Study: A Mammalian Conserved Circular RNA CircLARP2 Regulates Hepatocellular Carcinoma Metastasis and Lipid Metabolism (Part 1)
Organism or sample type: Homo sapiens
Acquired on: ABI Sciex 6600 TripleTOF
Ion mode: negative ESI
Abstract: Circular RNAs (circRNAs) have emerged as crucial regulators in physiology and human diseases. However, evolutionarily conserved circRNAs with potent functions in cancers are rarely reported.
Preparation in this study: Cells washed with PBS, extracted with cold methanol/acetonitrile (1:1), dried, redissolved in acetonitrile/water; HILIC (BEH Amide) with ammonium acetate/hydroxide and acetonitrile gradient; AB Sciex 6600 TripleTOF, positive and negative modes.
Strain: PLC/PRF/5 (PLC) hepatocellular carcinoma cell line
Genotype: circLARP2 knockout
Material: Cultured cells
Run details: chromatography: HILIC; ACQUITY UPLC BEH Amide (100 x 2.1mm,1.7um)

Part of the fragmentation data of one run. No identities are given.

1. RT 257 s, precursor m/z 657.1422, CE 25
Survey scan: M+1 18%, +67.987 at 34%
141.9704;155  163.8043;146  174.9553;787  180.9723;187  215.2246;322  242.9444;300  385.1920;999  453.1790;464

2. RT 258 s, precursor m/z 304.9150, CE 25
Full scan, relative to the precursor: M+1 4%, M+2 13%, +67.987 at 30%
146.9609;159  174.9559;999  276.9194;11  304.9163;34

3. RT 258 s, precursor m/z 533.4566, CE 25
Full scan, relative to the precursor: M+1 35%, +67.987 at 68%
214.2301;86  255.2340;999  295.9729;31  317.0684;33  378.6714;30  380.4245;32  514.6913;32  533.4585;468

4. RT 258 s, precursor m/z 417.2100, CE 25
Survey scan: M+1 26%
79.6291;66  86.6578;64  129.6705;64  132.8239;62  215.3362;179  217.4943;65  280.9212;142  292.4762;72  417.2090;999

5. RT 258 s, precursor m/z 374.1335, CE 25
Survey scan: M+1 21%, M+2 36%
102.9566;199  118.8994;152  153.8698;106  174.9557;200  215.9449;251  305.9098;115  324.9745;115  338.1566;348  374.1343;999

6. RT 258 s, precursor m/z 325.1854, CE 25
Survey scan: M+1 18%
126.9040;46  144.9433;53  146.9607;63  149.8435;38  170.0927;44  174.9565;95  185.1252;46  189.0078;200  213.7557;74  301.9521;49  325.1848;999

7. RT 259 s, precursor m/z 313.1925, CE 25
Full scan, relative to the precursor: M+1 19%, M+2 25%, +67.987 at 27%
75.0511;124  173.9711;132  174.9558;518  176.8996;209  176.9600;443  217.9776;186  244.8899;209  255.2335;445  313.1958;999

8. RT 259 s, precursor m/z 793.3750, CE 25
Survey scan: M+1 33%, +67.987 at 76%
108.0049;226  139.8828;246  174.9550;577  213.8099;829  319.0165;256  385.1938;658  469.4802;295  515.1490;468  547.7068;234  725.3871;999  756.1041;310

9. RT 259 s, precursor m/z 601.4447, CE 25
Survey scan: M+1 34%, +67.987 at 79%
115.0527;121  180.2076;130  255.2335;824  299.7520;130  323.2226;999  533.4556;370  601.4481;500

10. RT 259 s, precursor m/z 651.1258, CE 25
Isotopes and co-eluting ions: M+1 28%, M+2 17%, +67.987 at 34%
173.8244;170  174.9556;751  182.1159;133  213.8880;506  242.9451;236  283.3333;154  304.9152;247  309.9819;152  385.1921;370  395.1872;441  413.1969;214  515.1499;999  597.3962;179

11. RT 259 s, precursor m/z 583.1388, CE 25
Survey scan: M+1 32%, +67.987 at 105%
174.9557;999  242.9442;494  304.9149;154  310.9311;111  385.1936;182  515.1505;535

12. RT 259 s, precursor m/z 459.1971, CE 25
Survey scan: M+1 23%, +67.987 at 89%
112.9849;999  154.0865;173  174.9563;310  176.1622;162  202.2147;189  254.9236;222  255.2336;246  263.0987;229  301.2504;176  301.9013;383  323.2211;901  391.1506;175  424.8479;209

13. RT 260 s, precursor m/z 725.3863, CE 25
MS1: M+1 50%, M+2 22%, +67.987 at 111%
174.9558;519  200.8144;93  242.9432;122  385.1913;999  453.1825;102  502.2950;99  521.8220;95  595.4232;206  725.3867;679

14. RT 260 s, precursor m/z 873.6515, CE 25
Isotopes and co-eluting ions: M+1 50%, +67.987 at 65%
217.9819;124  323.2206;194  595.4274;999  750.7111;126  805.6653;341

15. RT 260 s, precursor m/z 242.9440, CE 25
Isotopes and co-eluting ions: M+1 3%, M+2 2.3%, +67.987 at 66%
146.9608;262  148.9564;14  174.9559;999

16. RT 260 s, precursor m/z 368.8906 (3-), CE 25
99.2432;58  99.6778;66  106.4835;67  121.3356;66  129.2087;76  155.6503;68  164.9270;999  174.9563;442  222.3302;64  232.9142;550  300.8457;87  300.9095;76  301.9506;116  341.2211;76

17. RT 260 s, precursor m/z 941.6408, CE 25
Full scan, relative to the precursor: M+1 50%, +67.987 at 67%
152.1352;110  215.0545;273  215.0752;164  301.9404;167  366.9614;155  385.1904;458  595.4258;999  805.6606;290

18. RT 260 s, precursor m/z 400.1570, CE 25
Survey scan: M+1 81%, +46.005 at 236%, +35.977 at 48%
99.9251;587  112.9850;348  115.9202;710  144.9231;323  238.9306;261  355.1599;999

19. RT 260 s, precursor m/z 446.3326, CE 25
103.9195;110  174.9558;655  242.9438;293  285.8357;61  313.1865;112  357.1744;257  362.1826;76  401.1675;165  407.9294;80  446.3328;999

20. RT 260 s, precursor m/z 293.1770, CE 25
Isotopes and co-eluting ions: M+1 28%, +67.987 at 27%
89.0235;336  112.9658;115  141.9123;139  157.0111;381  164.9269;128  174.9570;136  220.1471;218  221.1551;742  236.1055;999  273.7625;138  281.0104;126  293.1802;535

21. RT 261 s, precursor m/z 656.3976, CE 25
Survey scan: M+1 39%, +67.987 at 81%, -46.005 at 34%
87.9364;334  97.1242;292  103.9196;379  174.9568;396  200.1864;301  215.7722;510  385.1913;715  429.2701;308  656.4006;999

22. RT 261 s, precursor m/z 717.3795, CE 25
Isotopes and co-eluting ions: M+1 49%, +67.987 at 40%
79.9197;597  255.1140;999  336.8759;582  355.0759;724  410.7622;738  571.4166;939

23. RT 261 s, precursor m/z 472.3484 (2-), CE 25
75.2016;55  85.6639;53  96.4141;58  118.4399;53  136.8075;56  176.6349;55  217.3958;66  472.3484;999

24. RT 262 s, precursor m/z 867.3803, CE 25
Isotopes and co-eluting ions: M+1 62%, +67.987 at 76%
105.6399;425  213.6636;993  226.9599;394  385.1902;999  668.4934;538

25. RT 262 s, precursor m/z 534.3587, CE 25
255.2350;399  256.2371;236  268.2722;163  337.3130;999  534.3573;334

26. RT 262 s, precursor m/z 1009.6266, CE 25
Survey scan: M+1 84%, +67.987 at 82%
89.0576;404  121.9906;435  169.0627;474  172.1023;474  190.8239;399  385.1925;766  393.3915;535  595.4310;999

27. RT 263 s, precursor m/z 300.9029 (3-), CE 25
80.4477;25  164.9270;999  174.9558;157  186.9381;75  214.5237;61  214.5431;44  232.9164;97  254.9276;61  255.2351;85  699.6973;35

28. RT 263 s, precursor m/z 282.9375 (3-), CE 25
88.9331;144  111.9956;133  118.4280;149  146.9607;999  146.9819;162  152.9785;164  214.9486;328  217.4907;161  223.6705;149  356.9034;148  393.6160;187  511.5218;139  539.2704;165

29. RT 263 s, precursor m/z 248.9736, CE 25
112.9849;999  136.9094;13  180.9117;125  180.9230;85  180.9729;32  198.9235;19  248.9740;851

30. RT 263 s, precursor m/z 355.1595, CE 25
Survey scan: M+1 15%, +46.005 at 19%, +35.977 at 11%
99.9251;87  115.9202;54  116.9279;332  150.9456;44  218.9514;52  218.9832;231  300.3092;35  332.9953;32  343.1635;43  355.1593;999

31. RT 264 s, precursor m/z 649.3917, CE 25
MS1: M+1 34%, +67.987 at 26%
77.1108;135  84.9215;129  109.0975;117  111.1478;158  114.0377;208  145.8595;156  215.9196;256  229.1358;406  255.1153;999  269.8458;142  568.4673;166

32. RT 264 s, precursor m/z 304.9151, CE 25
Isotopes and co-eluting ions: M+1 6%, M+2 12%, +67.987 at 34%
146.9607;182  174.9559;999  248.9254;12  276.9205;12  304.9151;37

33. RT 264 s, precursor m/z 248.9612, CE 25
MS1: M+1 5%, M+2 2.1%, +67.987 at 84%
112.9849;999  136.9093;13  136.9317;16  152.9172;11  180.9120;129  180.9234;76  180.9734;28

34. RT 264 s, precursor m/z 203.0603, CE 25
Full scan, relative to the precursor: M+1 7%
114.9377;67  118.9658;97  146.9605;16  156.9991;59  158.9974;51  161.0130;999  175.0647;25  203.0604;211

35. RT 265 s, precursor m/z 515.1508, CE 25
134.8987;30  174.9559;999  200.8239;26  208.7847;25  213.9051;100  242.9441;435  310.8719;81  310.9334;69  385.1920;160  409.0858;28  460.3980;33  515.1547;155

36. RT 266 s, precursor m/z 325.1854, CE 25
97.0912;49  126.9043;78  146.9610;89  173.9259;57  174.9563;139  179.0149;51  188.9487;53  189.0082;344  203.2240;50  215.1498;58  215.7488;85  325.1844;999

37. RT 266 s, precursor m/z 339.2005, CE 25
81.9250;70  107.0036;64  112.9849;66  158.9279;106  165.9329;62  202.9632;79  215.1364;131  260.3220;67  264.0692;57  270.8935;76  299.2083;66  339.2017;999

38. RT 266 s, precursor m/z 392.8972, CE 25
95.0319;429  126.9043;543  174.9554;591  189.0078;615  278.9168;999  325.1848;774

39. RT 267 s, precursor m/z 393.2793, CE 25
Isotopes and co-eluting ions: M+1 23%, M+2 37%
174.9568;791  188.9337;483  189.0073;582  217.1439;633  228.9615;453  256.8627;473  262.9381;599  298.1264;466  325.1849;999

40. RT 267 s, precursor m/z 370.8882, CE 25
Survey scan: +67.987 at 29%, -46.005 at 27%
77.8849;138  166.9241;999  174.9555;276  234.9119;214

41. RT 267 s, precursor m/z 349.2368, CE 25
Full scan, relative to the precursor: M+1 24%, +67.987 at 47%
131.8218;30  174.9559;41  212.9323;75  281.2497;999  302.9344;59  320.9453;53  340.1594;28  349.2375;363

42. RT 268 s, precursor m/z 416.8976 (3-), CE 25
112.9852;249  160.6008;141  174.9361;149  191.2577;132  195.4714;136  212.9333;383  217.5959;147  234.4285;154  280.9210;999  283.0134;141  302.9344;193  309.4329;167  340.2145;157  344.9997;155  348.9055;188  349.2383;414  373.1614;314  397.7130;160  716.0087;158  1121.6760;184

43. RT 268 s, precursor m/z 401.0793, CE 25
112.9849;999  264.8725;207  264.9384;266  313.0991;425  331.1104;830  332.8660;179  332.9992;227  357.0885;527

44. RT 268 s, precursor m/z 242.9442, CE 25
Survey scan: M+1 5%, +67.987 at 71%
146.9608;274  148.9567;14  174.9559;999

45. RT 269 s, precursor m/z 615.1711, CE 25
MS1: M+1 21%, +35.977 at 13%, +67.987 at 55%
111.0600;63  171.9955;57  174.9560;820  182.9791;59  215.2510;97  242.9451;164  342.8919;145  411.2086;999  479.1921;86

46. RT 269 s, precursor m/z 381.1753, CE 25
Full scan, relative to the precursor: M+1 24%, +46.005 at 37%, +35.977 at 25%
99.9250;104  116.9279;315  174.9563;182  176.9606;94  193.0039;55  209.1697;55  244.8959;75  381.1751;999

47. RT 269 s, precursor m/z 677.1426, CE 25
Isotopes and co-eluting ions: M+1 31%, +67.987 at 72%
174.9563;398  304.9147;331  315.1094;134  326.8709;115  411.2076;350  442.2455;116  457.8615;142  541.1693;999

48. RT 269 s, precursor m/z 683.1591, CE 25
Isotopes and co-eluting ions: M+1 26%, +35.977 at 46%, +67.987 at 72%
77.9424;133  119.9488;142  174.9556;806  242.9438;406  278.0109;118  293.8372;119  296.2782;118  410.8798;146  411.2078;999  479.1966;240

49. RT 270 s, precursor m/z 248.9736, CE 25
112.9849;999  113.0085;16  136.9093;17  180.9114;82  180.9225;92  180.9731;27  248.9740;881

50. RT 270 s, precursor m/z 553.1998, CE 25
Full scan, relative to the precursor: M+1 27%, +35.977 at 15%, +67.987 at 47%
83.9398;103  107.1189;126  112.9849;999  114.9397;125  147.9866;139  180.9736;144  248.9067;153  263.8485;117  280.9207;249  348.9112;173  349.2384;848  485.1580;335

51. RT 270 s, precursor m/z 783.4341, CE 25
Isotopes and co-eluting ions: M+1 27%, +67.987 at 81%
89.0890;123  155.2010;159  174.9545;164  277.8321;135  411.2085;999  625.5502;149  647.4590;645
